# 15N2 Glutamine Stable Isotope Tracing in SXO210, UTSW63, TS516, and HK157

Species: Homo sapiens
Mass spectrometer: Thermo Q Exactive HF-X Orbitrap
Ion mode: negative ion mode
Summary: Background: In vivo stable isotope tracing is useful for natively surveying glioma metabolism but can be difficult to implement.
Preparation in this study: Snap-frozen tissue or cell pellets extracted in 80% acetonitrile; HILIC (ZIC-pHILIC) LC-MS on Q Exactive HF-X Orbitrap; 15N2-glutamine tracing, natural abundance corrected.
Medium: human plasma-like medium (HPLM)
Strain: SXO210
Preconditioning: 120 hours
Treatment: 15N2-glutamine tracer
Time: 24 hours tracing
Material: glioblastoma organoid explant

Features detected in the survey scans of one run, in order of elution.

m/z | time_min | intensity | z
416.962 | 8.15 | 2.0e5 | -
137.035 | 8.15 | 6.8e4 | -
166.054 | 8.17 | 6.5e5 | -
270.102 | 8.17 | 6.4e5 | -
187.001 | 8.17 | 3.2e5 | -
213.049 | 8.17 | 3.1e5 | -
153.028 | 8.17 | 2.8e5 | -
132.982 | 8.17 | 1.8e5 | -
96.977 | 8.17 | 1.7e5 | -
109.041 | 8.17 | 1.5e5 | -
116.046 | 8.17 | 1.4e5 | -
233.924 | 8.17 | 1.4e5 | -
119.011 | 8.17 | 1.3e5 | -
338.074 | 8.17 | 9.1e4 | -
93.036 | 8.17 | 8.9e4 | -
328.925 | 8.17 | 7.3e4 | -
174.954 | 8.19 | 3.3e5 | -
239.059 | 8.19 | 2.2e5 | -
137.996 | 8.19 | 1.9e5 | -
254.961 | 8.19 | 1.6e5 | -
277.051 | 8.19 | 1.5e5 | -
335.902 | 8.19 | 1.3e5 | -
238.108 | 8.19 | 8.8e4 | -
126.017 | 8.20 | 6.0e5 | -
232.979 | 8.20 | 5.5e5 | -
353.028 | 8.20 | 2.0e5 | -
292.891 | 8.20 | 1.6e5 | -
340.924 | 8.20 | 1.5e5 | -
165.897 | 8.20 | 9.7e4 | -
123.009 | 8.20 | 9.6e4 | -
269.004 | 8.20 | 9.2e4 | -
309.171 | 8.20 | 8.8e4 | -
241.217 | 8.20 | 8.6e4 | -
90.971 | 8.22 | 1.9e5 | -
95.976 | 8.22 | 1.6e5 | -
259.920 | 8.22 | 1.0e5 | -
202.975 | 8.22 | 7.7e4 | -
112.004 | 8.22 | 6.6e4 | -
77.040 | 8.24 | 6.4e5 | -
87.045 | 8.24 | 6.4e5 | -
